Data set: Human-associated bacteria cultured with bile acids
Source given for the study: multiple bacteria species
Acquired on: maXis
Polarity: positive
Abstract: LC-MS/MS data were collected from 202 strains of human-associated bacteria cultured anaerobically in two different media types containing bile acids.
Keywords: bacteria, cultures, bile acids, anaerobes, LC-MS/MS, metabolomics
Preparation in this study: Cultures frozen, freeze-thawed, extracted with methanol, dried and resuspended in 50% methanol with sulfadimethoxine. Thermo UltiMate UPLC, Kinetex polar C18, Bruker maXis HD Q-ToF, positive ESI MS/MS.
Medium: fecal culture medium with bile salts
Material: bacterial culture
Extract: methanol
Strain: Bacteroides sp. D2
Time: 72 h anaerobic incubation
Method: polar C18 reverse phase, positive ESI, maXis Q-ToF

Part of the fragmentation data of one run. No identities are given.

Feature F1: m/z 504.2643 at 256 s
-----
173.051 (0.09)
178.945 (0.09)
334.018 (0.09)
365.401 (0.08)
415.380 (0.08)
422.838 (0.08)
465.162 (0.09)
486.241 (0.26)
487.248 (0.11)
504.264 (1.00)
-----

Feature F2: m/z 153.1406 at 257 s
-----
84.949 (0.11)
84.960 (0.11)
85.946 (0.09)
96.079 (0.12)
98.084 (0.09)
118.920 (0.14)
124.103 (0.14)
125.108 (0.24)
136.931 (0.12)
153.140 (1.00)
-----

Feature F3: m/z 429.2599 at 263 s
-----
86.095 (0.08)
123.081 (0.09)
140.066 (0.08)
280.049 (0.12)
292.856 (0.09)
307.062 (0.08)
319.128 (0.08)
370.079 (0.11)
382.683 (0.09)
429.260 (1.00)
-----

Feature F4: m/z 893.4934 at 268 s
-----
80.948 (0.13)
429.260 (0.38)
430.270 (0.26)
487.218 (1.00)
488.222 (0.25)
489.221 (0.29)
490.219 (0.13)
640.374 (0.15)
852.511 (0.23)
858.532 (0.15)
-----

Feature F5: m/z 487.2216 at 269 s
-----
80.947 (0.27)
409.202 (0.22)
429.262 (0.34)
430.269 (0.19)
431.276 (0.18)
445.227 (0.80)
451.241 (0.40)
452.246 (0.20)
463.236 (1.00)
481.257 (0.47)
-----

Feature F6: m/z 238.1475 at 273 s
-----
84.959 (0.13)
95.072 (0.13)
108.080 (0.13)
109.064 (0.28)
121.090 (0.12)
136.113 (0.20)
148.076 (0.28)
159.054 (0.13)
177.099 (0.14)
178.123 (1.00)
-----

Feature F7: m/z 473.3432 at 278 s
-----
80.948 (0.21)
180.933 (0.14)
189.059 (0.15)
206.936 (0.13)
225.864 (0.13)
227.967 (0.17)
329.820 (0.18)
331.207 (0.20)
429.259 (0.18)
473.342 (1.00)
-----

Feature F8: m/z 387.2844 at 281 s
-----
105.068 (0.19)
145.106 (0.21)
147.121 (0.21)
155.087 (0.20)
197.133 (0.27)
239.181 (0.26)
307.245 (0.30)
317.224 (0.23)
335.236 (0.24)
353.249 (1.00)
-----

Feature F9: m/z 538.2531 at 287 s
-----
104.105 (0.09)
108.055 (0.08)
168.859 (0.09)
299.988 (0.10)
300.909 (0.08)
486.286 (0.08)
499.190 (0.09)
502.239 (0.13)
520.234 (0.33)
538.251 (1.00)
-----

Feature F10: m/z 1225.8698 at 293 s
-----
355.264 (0.43)
356.267 (0.12)
373.275 (1.00)
374.278 (0.26)
391.284 (0.09)
799.572 (0.10)
800.575 (0.05)
817.582 (0.32)
818.586 (0.17)
819.587 (0.04)
-----

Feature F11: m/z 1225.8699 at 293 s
-----
355.264 (0.47)
356.267 (0.12)
373.275 (1.00)
374.278 (0.27)
391.284 (0.07)
799.572 (0.07)
800.575 (0.04)
817.582 (0.21)
818.586 (0.11)
819.588 (0.04)
-----

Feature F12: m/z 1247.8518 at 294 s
-----
373.275 (0.08)
426.322 (0.07)
431.277 (1.00)
432.281 (0.25)
449.288 (0.07)
817.582 (0.04)
818.591 (0.04)
839.563 (0.61)
840.567 (0.33)
841.570 (0.10)
-----

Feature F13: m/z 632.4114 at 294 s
-----
355.264 (1.00)
356.266 (0.22)
357.272 (0.08)
373.274 (0.24)
374.278 (0.05)
431.279 (0.13)
447.241 (0.14)
448.249 (0.07)
465.254 (0.23)
466.256 (0.06)
-----

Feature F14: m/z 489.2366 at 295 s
-----
80.948 (0.29)
375.176 (0.14)
429.232 (0.21)
431.279 (0.25)
433.240 (0.24)
447.241 (0.77)
453.260 (0.20)
454.268 (0.17)
465.253 (1.00)
466.251 (0.29)
-----

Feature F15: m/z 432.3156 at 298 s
-----
145.103 (0.52)
201.164 (0.65)
221.011 (0.57)
267.181 (0.55)
313.158 (0.50)
339.266 (0.81)
354.236 (0.58)
355.266 (1.00)
406.035 (0.62)
409.173 (0.65)
-----

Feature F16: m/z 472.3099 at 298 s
-----
81.064 (0.12)
168.980 (0.13)
272.163 (0.12)
292.109 (0.12)
330.096 (0.16)
355.263 (0.29)
397.272 (0.14)
431.268 (0.63)
453.122 (0.16)
472.306 (1.00)
-----

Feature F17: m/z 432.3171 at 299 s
-----
104.110 (0.52)
135.118 (0.56)
151.112 (1.00)
229.075 (0.55)
231.122 (0.55)
233.937 (0.56)
261.098 (0.58)
298.092 (0.55)
310.064 (0.53)
372.996 (0.58)
-----

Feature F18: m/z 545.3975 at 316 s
-----
218.104 (0.10)
280.895 (0.11)
309.014 (0.08)
362.068 (0.09)
395.138 (0.09)
408.791 (0.09)
442.794 (0.08)
446.340 (0.08)
518.774 (0.09)
545.402 (1.00)
-----

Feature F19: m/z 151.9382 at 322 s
-----
85.074 (0.32)
90.902 (0.61)
92.901 (0.29)
107.061 (0.41)
109.006 (0.35)
119.953 (0.24)
122.095 (0.29)
124.100 (0.23)
125.107 (1.00)
135.106 (0.31)
-----

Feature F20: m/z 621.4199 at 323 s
-----
269.934 (0.12)
331.949 (0.15)
351.959 (0.11)
393.968 (0.24)
415.970 (0.16)
455.992 (0.26)
475.997 (0.26)
477.990 (0.32)
540.005 (1.00)
558.016 (0.29)
-----

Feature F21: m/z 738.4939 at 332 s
-----
240.931 (0.09)
322.156 (0.09)
383.005 (0.09)
437.199 (1.00)
438.196 (0.21)
439.203 (0.14)
511.905 (0.09)
535.941 (0.09)
537.775 (0.08)
677.104 (0.10)
-----

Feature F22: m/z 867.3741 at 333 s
-----
359.256 (0.12)
364.235 (0.10)
371.206 (0.09)
453.169 (1.00)
454.170 (0.44)
455.172 (0.35)
457.171 (0.10)
506.455 (0.09)
545.977 (0.11)
863.408 (0.10)
-----

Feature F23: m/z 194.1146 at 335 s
-----
90.902 (0.08)
98.961 (0.08)
107.050 (0.72)
108.049 (0.08)
132.972 (0.08)
135.044 (1.00)
136.048 (0.26)
137.101 (0.10)
150.072 (0.08)
172.955 (0.13)
-----

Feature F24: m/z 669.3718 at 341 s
-----
303.929 (0.08)
322.851 (0.08)
368.302 (0.08)
396.850 (0.08)
477.172 (0.07)
562.676 (0.09)
563.374 (0.08)
587.114 (0.08)
606.983 (0.08)
669.375 (1.00)
-----

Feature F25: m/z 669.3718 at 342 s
-----
128.952 (0.10)
242.834 (0.10)
243.006 (0.11)
275.090 (0.10)
352.897 (0.11)
450.914 (0.10)
483.389 (0.13)
502.097 (0.12)
610.778 (0.10)
669.378 (1.00)
-----

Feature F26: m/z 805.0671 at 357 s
-----
357.279 (0.07)
415.282 (1.00)
416.286 (0.22)
433.293 (0.16)
434.296 (0.03)
608.420 (0.06)
608.920 (0.05)
-----

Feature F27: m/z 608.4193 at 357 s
-----
339.268 (0.08)
357.280 (1.00)
358.284 (0.17)
359.284 (0.06)
413.237 (0.05)
431.245 (0.23)
449.259 (0.25)
450.263 (0.06)
467.272 (0.14)
468.274 (0.07)
-----

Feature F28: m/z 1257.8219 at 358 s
-----
473.240 (1.00)
474.245 (0.27)
475.238 (0.38)
476.242 (0.08)
829.552 (0.04)
865.530 (0.08)
866.531 (0.04)
867.532 (0.03)
-----

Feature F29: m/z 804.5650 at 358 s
-----
357.280 (0.06)
415.282 (1.00)
416.285 (0.17)
433.293 (0.15)
434.297 (0.03)
608.417 (0.04)
-----

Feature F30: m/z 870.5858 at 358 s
-----
337.275 (1.00)
338.273 (0.13)
417.234 (0.12)
437.262 (0.15)
460.283 (0.13)
473.239 (0.09)
475.243 (0.19)
478.293 (0.67)
479.294 (0.29)
839.534 (0.10)
-----

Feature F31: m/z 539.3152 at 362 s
-----
86.095 (0.05)
104.107 (0.56)
146.983 (0.10)
164.992 (0.04)
337.274 (0.06)
473.199 (0.05)
483.248 (1.00)
484.248 (0.10)
-----

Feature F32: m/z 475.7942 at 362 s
-----
184.073 (0.43)
280.146 (0.76)
289.148 (0.34)
306.275 (0.30)
337.272 (1.00)
413.233 (0.33)
431.247 (0.43)
437.264 (0.42)
439.183 (0.30)
449.257 (0.85)
-----

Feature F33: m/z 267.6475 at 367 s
-----
84.960 (0.58)
149.938 (0.72)
177.117 (0.56)
186.221 (1.00)
202.893 (0.64)
213.131 (0.67)
214.135 (0.64)
227.129 (0.60)
231.077 (0.65)
237.130 (0.54)
-----

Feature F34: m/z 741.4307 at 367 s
-----
117.997 (0.07)
342.092 (0.06)
384.271 (0.05)
391.116 (0.06)
412.030 (0.06)
438.198 (0.06)
518.670 (0.08)
630.884 (0.07)
652.379 (0.08)
741.425 (1.00)
-----

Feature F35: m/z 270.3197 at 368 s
-----
80.948 (0.08)
81.069 (0.09)
109.065 (0.08)
119.086 (0.12)
131.044 (0.10)
141.093 (0.09)
170.965 (0.10)
186.225 (0.58)
234.955 (0.09)
270.317 (1.00)
-----

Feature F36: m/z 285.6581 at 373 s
-----
85.100 (0.57)
107.083 (0.47)
110.034 (0.49)
143.999 (0.48)
174.959 (0.51)
180.968 (0.48)
184.062 (0.83)
228.980 (0.60)
243.133 (1.00)
244.139 (0.68)
-----

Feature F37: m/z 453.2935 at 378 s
-----
146.997 (0.14)
184.074 (0.21)
289.896 (0.15)
366.260 (0.83)
367.269 (0.20)
383.273 (0.22)
426.278 (0.20)
435.295 (0.32)
436.289 (0.16)
453.290 (1.00)
-----

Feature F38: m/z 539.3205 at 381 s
-----
179.067 (0.04)
280.138 (0.05)
283.266 (0.06)
319.219 (0.04)
340.319 (0.11)
398.241 (0.04)
401.750 (0.04)
419.051 (0.04)
494.025 (0.04)
539.319 (1.00)
-----

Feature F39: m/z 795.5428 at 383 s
-----
80.947 (0.07)
184.879 (0.08)
243.115 (0.07)
294.293 (0.09)
300.113 (0.08)
360.320 (0.10)
538.517 (0.20)
539.522 (0.16)
605.514 (0.08)
795.540 (1.00)
-----

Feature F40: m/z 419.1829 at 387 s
-----
82.065 (0.13)
95.087 (0.12)
166.067 (0.11)
184.071 (0.21)
216.861 (0.11)
229.063 (0.11)
305.209 (0.12)
321.141 (0.19)
377.251 (0.11)
419.186 (1.00)
-----

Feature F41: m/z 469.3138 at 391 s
-----
83.086 (0.08)
95.084 (0.07)
250.048 (0.06)
252.108 (0.08)
275.158 (0.06)
275.997 (0.06)
397.263 (0.22)
441.338 (0.06)
466.467 (0.06)
469.313 (1.00)
-----

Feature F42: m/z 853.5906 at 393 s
-----
86.094 (0.27)
184.075 (0.25)
217.916 (0.10)
289.252 (0.12)
417.211 (0.10)
670.605 (0.28)
671.600 (0.12)
794.606 (0.31)
795.616 (0.21)
853.585 (1.00)
-----

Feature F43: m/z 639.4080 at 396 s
-----
151.925 (0.07)
184.072 (0.08)
341.182 (0.05)
343.221 (0.05)
427.331 (0.06)
438.288 (0.06)
473.283 (0.06)
508.336 (0.06)
551.220 (0.06)
639.408 (1.00)
-----

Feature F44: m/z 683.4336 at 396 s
-----
162.910 (0.11)
346.231 (0.18)
373.167 (0.13)
414.232 (0.11)
453.254 (0.11)
478.018 (0.15)
485.066 (0.12)
579.323 (0.11)
681.287 (0.15)
683.433 (1.00)
-----

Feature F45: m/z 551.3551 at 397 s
-----
143.017 (0.09)
184.068 (0.09)
221.084 (0.08)
221.116 (0.11)
251.849 (0.10)
278.281 (0.11)
307.224 (0.09)
345.236 (0.14)
415.289 (0.10)
551.357 (1.00)
-----

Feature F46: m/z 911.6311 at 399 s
-----
86.095 (0.08)
321.253 (0.08)
357.145 (0.09)
425.732 (0.09)
477.082 (0.08)
652.380 (0.12)
702.307 (0.08)
806.866 (0.08)
853.678 (0.12)
911.628 (1.00)
-----

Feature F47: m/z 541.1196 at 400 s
-----
90.976 (0.18)
112.041 (0.11)
128.045 (0.11)
184.886 (0.18)
283.052 (0.21)
317.210 (0.12)
375.241 (0.12)
417.030 (0.12)
527.155 (0.12)
541.120 (1.00)
-----

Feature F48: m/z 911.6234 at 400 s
-----
250.008 (0.11)
305.980 (0.27)
317.212 (0.25)
361.183 (0.14)
484.148 (0.12)
656.345 (0.12)
675.630 (0.11)
711.514 (0.12)
863.984 (0.14)
911.622 (1.00)
-----

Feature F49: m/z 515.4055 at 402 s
-----
83.060 (1.00)
84.063 (0.06)
455.333 (0.18)
456.339 (0.06)
-----

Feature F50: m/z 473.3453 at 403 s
-----
183.921 (0.04)
205.959 (0.04)
213.057 (0.12)
237.885 (0.04)
289.089 (0.05)
321.815 (0.04)
345.792 (0.04)
411.331 (0.05)
471.371 (0.04)
473.346 (1.00)
-----

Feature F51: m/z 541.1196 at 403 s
-----
150.046 (0.02)
214.958 (0.02)
228.892 (0.03)
265.287 (0.03)
299.061 (0.03)
301.062 (0.03)
303.152 (0.03)
417.030 (0.03)
538.808 (0.03)
541.120 (1.00)
-----

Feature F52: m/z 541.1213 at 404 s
-----
167.056 (0.03)
200.952 (0.05)
260.028 (0.03)
301.064 (0.04)
328.969 (0.04)
331.305 (0.02)
355.178 (0.03)
453.335 (0.03)
483.250 (0.02)
541.122 (1.00)
-----

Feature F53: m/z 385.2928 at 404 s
-----
184.889 (0.04)
225.041 (0.06)
234.088 (0.04)
264.274 (0.05)
282.275 (0.04)
285.071 (0.04)
329.113 (0.04)
343.108 (0.05)
383.279 (0.20)
385.293 (1.00)
-----

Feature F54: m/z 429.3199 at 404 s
-----
156.992 (0.07)
181.082 (0.06)
184.892 (0.06)
185.911 (0.07)
203.037 (0.06)
214.936 (0.06)
281.142 (0.07)
291.158 (0.06)
427.301 (0.08)
429.319 (1.00)
-----

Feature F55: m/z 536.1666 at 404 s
-----
147.067 (0.18)
149.045 (0.28)
150.048 (0.17)
167.055 (0.50)
239.101 (0.19)
281.050 (0.45)
299.061 (1.00)
300.066 (0.33)
301.059 (0.21)
344.979 (0.26)
-----

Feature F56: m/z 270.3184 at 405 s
-----
85.063 (0.04)
113.061 (0.06)
116.971 (0.04)
173.100 (0.04)
184.206 (0.09)
186.224 (0.18)
187.222 (0.05)
190.926 (0.03)
254.255 (0.03)
270.317 (1.00)
-----

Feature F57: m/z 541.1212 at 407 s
-----
97.104 (0.02)
202.961 (0.02)
225.056 (0.03)
299.060 (0.04)
300.064 (0.03)
303.055 (0.02)
331.220 (0.02)
469.313 (0.04)
539.396 (0.02)
541.122 (1.00)
-----

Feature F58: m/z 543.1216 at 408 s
-----
541.121 (1.00)
541.374 (0.26)
543.120 (0.25)
-----

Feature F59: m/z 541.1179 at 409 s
-----
91.058 (0.02)
223.064 (0.02)
299.061 (0.02)
301.068 (0.03)
372.241 (0.02)
417.037 (0.02)
485.113 (0.03)
497.278 (0.05)
498.281 (0.02)
541.120 (1.00)
-----

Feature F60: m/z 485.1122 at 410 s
-----
140.996 (0.27)
165.024 (0.21)
167.065 (0.24)
169.042 (0.27)
185.165 (0.23)
198.023 (0.27)
310.142 (0.29)
312.136 (0.21)
419.326 (0.29)
485.108 (1.00)
-----

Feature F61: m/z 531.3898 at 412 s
-----
90.973 (0.06)
124.081 (0.06)
190.923 (0.06)
239.887 (0.07)
256.941 (0.07)
283.265 (0.22)
340.155 (0.06)
525.953 (0.06)
529.378 (0.09)
531.389 (1.00)
-----

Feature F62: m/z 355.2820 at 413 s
-----
78.985 (0.08)
87.064 (0.06)
96.994 (0.07)
105.072 (0.09)
107.085 (0.07)
119.052 (0.07)
123.080 (0.09)
133.065 (0.07)
321.257 (0.06)
355.283 (1.00)
-----

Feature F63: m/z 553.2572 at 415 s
-----
286.966 (0.03)
311.309 (0.05)
347.007 (0.03)
353.271 (0.03)
385.276 (0.03)
419.185 (0.05)
425.208 (0.03)
550.632 (0.13)
551.630 (0.11)
553.254 (1.00)
-----

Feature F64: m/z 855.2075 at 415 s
-----
184.073 (0.32)
670.608 (0.42)
792.596 (0.16)
793.599 (0.15)
794.613 (0.60)
795.608 (0.21)
796.613 (0.19)
853.563 (0.12)
853.678 (0.19)
855.208 (1.00)
-----

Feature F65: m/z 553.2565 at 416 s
-----
104.106 (0.06)
184.894 (0.07)
243.095 (0.07)
254.210 (0.06)
291.155 (0.08)
350.281 (0.06)
419.187 (0.22)
550.626 (0.25)
551.639 (0.29)
553.260 (1.00)
-----

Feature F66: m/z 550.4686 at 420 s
-----
90.978 (0.96)
121.103 (0.58)
208.893 (0.77)
249.118 (0.61)
252.837 (0.64)
313.848 (0.74)
315.275 (0.74)
354.272 (0.62)
413.965 (0.85)
547.881 (1.00)
-----

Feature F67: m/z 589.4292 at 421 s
-----
83.060 (0.57)
190.901 (0.08)
203.050 (0.10)
207.959 (0.07)
226.948 (0.14)
252.879 (0.23)
257.035 (0.07)
519.275 (0.08)
553.372 (0.09)
589.426 (1.00)
-----

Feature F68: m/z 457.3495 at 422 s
-----
120.084 (0.03)
139.113 (0.03)
166.000 (0.02)
181.087 (0.02)
184.892 (0.07)
247.256 (0.02)
331.108 (0.03)
455.278 (0.03)
455.332 (0.07)
457.349 (1.00)
-----
